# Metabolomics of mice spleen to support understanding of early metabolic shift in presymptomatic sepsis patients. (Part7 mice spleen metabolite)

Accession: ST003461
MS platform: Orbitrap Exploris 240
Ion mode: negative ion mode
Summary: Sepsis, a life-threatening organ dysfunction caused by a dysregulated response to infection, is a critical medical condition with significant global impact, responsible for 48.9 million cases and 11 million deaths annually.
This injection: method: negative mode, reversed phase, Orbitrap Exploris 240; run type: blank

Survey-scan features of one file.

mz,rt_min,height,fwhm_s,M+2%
793.690,10.45,4.9e4,85,-
464.803,10.45,3.9e4,24,-
285.853,10.45,3.8e4,7,-
299.259,10.45,3.6e4,3,-
218.868,10.45,3.4e4,10,-
266.896,10.45,3.3e4,8,-
522.777,10.45,3.2e4,5,-
462.878,10.46,7.5e4,28,-
407.879,10.46,4.0e4,20,-
308.863,10.46,3.6e4,14,-
657.718,10.46,3.5e4,8,-
494.816,10.46,3.2e4,10,-
236.920,10.46,2.8e4,11,-
418.846,10.46,2.5e4,5,-
292.883,10.47,3.3e4,3,-
335.881,10.47,3.2e4,7,-
159.008,10.47,3.0e4,5,-
105.017,10.47,2.6e4,8,-
191.932,10.49,5.5e4,35,-
516.823,10.49,4.3e4,5,-
557.871,10.49,3.3e4,19,-
594.838,10.49,3.0e4,31,-
488.808,10.49,2.5e4,6,-
525.772,10.50,3.6e4,14,-
550.800,10.50,3.3e4,4,-
535.807,10.50,3.2e4,7,-
507.875,10.50,3.0e4,8,-
538.826,10.50,2.9e4,5,-
261.901,10.50,2.8e4,6,-
191.946,10.50,2.6e4,7,-
355.849,10.51,3.6e4,18,-
256.921,10.51,3.3e4,8,-
756.740,10.51,3.0e4,5,-
204.897,10.51,2.8e4,9,-
222.841,10.51,2.4e4,6,-
167.923,10.51,2.2e4,5,-
330.899,10.52,3.6e4,53,-
130.940,10.52,2.7e4,28,-
342.824,10.52,2.5e4,5,-
544.819,10.53,5.1e4,32,-
251.915,10.53,3.4e4,16,-
189.940,10.53,3.1e4,20,-
318.872,10.53,2.8e4,10,-
305.910,10.53,2.4e4,5,-
744.784,10.54,3.7e4,5,-
165.894,10.54,3.7e4,8,-
369.877,10.54,2.9e4,5,-
500.784,10.54,2.9e4,9,-
294.841,10.55,2.9e4,7,-
324.908,10.56,3.5e4,9,-
350.857,10.56,3.5e4,6,-
262.858,10.56,3.0e4,16,-
618.735,10.56,2.4e4,5,-
141.936,10.57,3.6e4,10,-
348.839,10.57,3.1e4,14,-
450.843,10.57,2.8e4,7,-
182.902,10.58,3.8e4,34,-
235.827,10.58,3.6e4,5,-
494.815,10.58,3.3e4,7,-
146.884,10.59,3.4e4,26,-
173.876,10.59,2.9e4,4,-
280.869,10.59,2.7e4,7,-
222.841,10.61,4.4e4,22,-
201.867,10.61,3.8e4,5,-
136.906,10.61,3.5e4,119,-
418.846,10.61,3.1e4,7,-
385.163,10.61,3.1e4,14,-
204.974,10.61,2.9e4,12,-
199.894,10.61,2.7e4,9,-
148.939,10.61,2.7e4,4,-
451.808,10.62,4.5e4,91,-
417.848,10.62,4.1e4,9,-
463.890,10.62,3.6e4,20,-
290.890,10.62,3.4e4,18,-
147.935,10.62,3.1e4,7,-
230.905,10.62,3.0e4,10,-
455.786,10.62,3.0e4,5,-
159.008,10.62,2.8e4,8,-
428.101,10.62,2.5e4,8,-
236.879,10.62,2.2e4,4,-
617.768,10.63,3.4e4,18,-
611.717,10.63,3.3e4,18,-
305.910,10.63,3.1e4,9,-
154.974,10.63,2.8e4,20,-
146.942,10.63,2.5e4,5,-
483.792,10.64,4.5e4,8,-
672.780,10.64,4.2e4,26,-
403.849,10.64,3.8e4,12,-
426.103,10.65,4.2e4,14,-
288.937,10.65,3.9e4,82,-
134.988,10.65,3.2e4,10,-
318.798,10.66,3.8e4,17,-
166.994,10.66,3.4e4,8,-
624.755,10.67,4.7e4,117,-
263.866,10.67,4.5e4,13,-
556.720,10.67,3.9e4,26,-
538.801,10.67,3.5e4,4,-
778.712,10.68,4.8e4,12,-
156.895,10.68,4.0e4,6,-
89.941,10.68,3.9e4,7,-
250.884,10.68,3.8e4,24,-
159.887,10.68,3.7e4,31,-
333.865,10.68,3.1e4,16,-
202.929,10.68,3.0e4,34,-
462.878,10.69,8.7e4,26,-
160.893,10.69,5.1e4,206,-
274.960,10.69,4.6e4,30,-
756.740,10.69,3.8e4,13,-
187.889,10.69,3.7e4,40,-
372.900,10.69,3.4e4,6,-
466.796,10.69,3.2e4,7,-
550.800,10.69,2.8e4,7,-
342.825,10.69,2.8e4,5,-
236.920,10.69,2.7e4,11,-
336.846,10.69,2.4e4,4,-
102.934,10.70,7.7e4,10,-
228.897,10.70,4.2e4,16,-
538.827,10.70,3.8e4,10,-
101.981,10.70,3.8e4,41,-
186.934,10.70,3.8e4,81,-
690.750,10.70,3.6e4,8,-
276.896,10.70,3.4e4,4,-
530.792,10.70,3.1e4,11,-
221.842,10.70,3.0e4,13,-
437.814,10.70,2.8e4,9,-
174.961,10.70,2.7e4,18,-
688.753,10.72,6.8e4,97,-
319.889,10.72,3.6e4,5,-
384.874,10.72,3.5e4,10,-
176.949,10.72,3.5e4,46,-
102.957,10.72,2.7e4,7,-
294.880,10.73,4.5e4,135,-
308.864,10.73,3.7e4,11,-
557.871,10.73,3.3e4,6,-
346.863,10.74,4.9e4,177,-
678.797,10.74,3.3e4,7,-
237.959,10.74,3.1e4,14,-
482.811,10.74,2.6e4,9,-
238.858,10.75,3.9e4,8,-
235.827,10.75,2.5e4,9,-
184.890,10.75,2.5e4,8,-
259.872,10.76,4.4e4,34,-
133.904,10.76,4.4e4,88,-
142.929,10.76,3.8e4,12,-
292.883,10.76,3.3e4,30,-
199.851,10.76,3.1e4,8,-
225.799,10.76,2.8e4,3,-
136.892,10.76,2.4e4,5,-
393.894,10.77,5.2e4,302,-
172.893,10.77,4.2e4,14,-
582.881,10.77,3.4e4,17,-
464.803,10.77,3.0e4,15,-
394.818,10.77,2.9e4,12,-
324.835,10.78,4.9e4,22,-
452.923,10.78,3.8e4,55,-
327.906,10.78,2.4e4,11,-
365.884,10.78,2.4e4,8,-
541.824,10.79,3.1e4,7,-
418.846,10.79,3.0e4,11,-
321.211,10.80,8.2e4,5,-
187.098,10.80,3.2e4,8,-
203.074,10.80,3.1e4,26,-
417.848,10.80,2.5e4,7,-
324.908,10.81,3.6e4,9,-
488.778,10.81,2.6e4,17,-
557.337,10.83,5.9e4,5,-
156.895,10.83,3.8e4,7,-
407.879,10.83,3.1e4,14,-
148.939,10.83,3.1e4,7,-
657.717,10.84,3.5e4,7,-
778.711,10.84,3.5e4,31,-
336.846,10.84,2.7e4,6,-
308.864,10.85,3.8e4,4,-
328.891,10.85,3.0e4,22,-
306.908,10.85,2.7e4,16,-
167.923,10.85,2.3e4,5,-
216.870,10.86,4.3e4,75,-
244.884,10.86,3.7e4,9,-
227.887,10.86,2.6e4,10,-
131.944,10.87,5.1e4,35,-
398.887,10.87,4.2e4,41,-
246.908,10.87,3.6e4,25,-
602.765,10.87,3.5e4,23,-
276.896,10.87,3.5e4,9,-
173.876,10.87,3.3e4,5,-
355.849,10.87,2.9e4,5,-
248.922,10.88,3.7e4,12,-
624.707,10.88,3.6e4,14,-
343.893,10.88,3.2e4,10,-
204.018,10.89,5.1e4,193,-
100.905,10.89,4.1e4,5,-
493.819,10.89,3.2e4,22,-
405.849,10.89,2.2e4,4,-
178.904,10.90,3.7e4,14,-
138.899,10.90,3.7e4,5,-
766.696,10.90,3.5e4,17,-
325.906,10.90,3.5e4,12,-
117.000,10.90,3.2e4,10,-
330.899,10.91,3.9e4,24,-
860.678,10.91,3.3e4,15,-
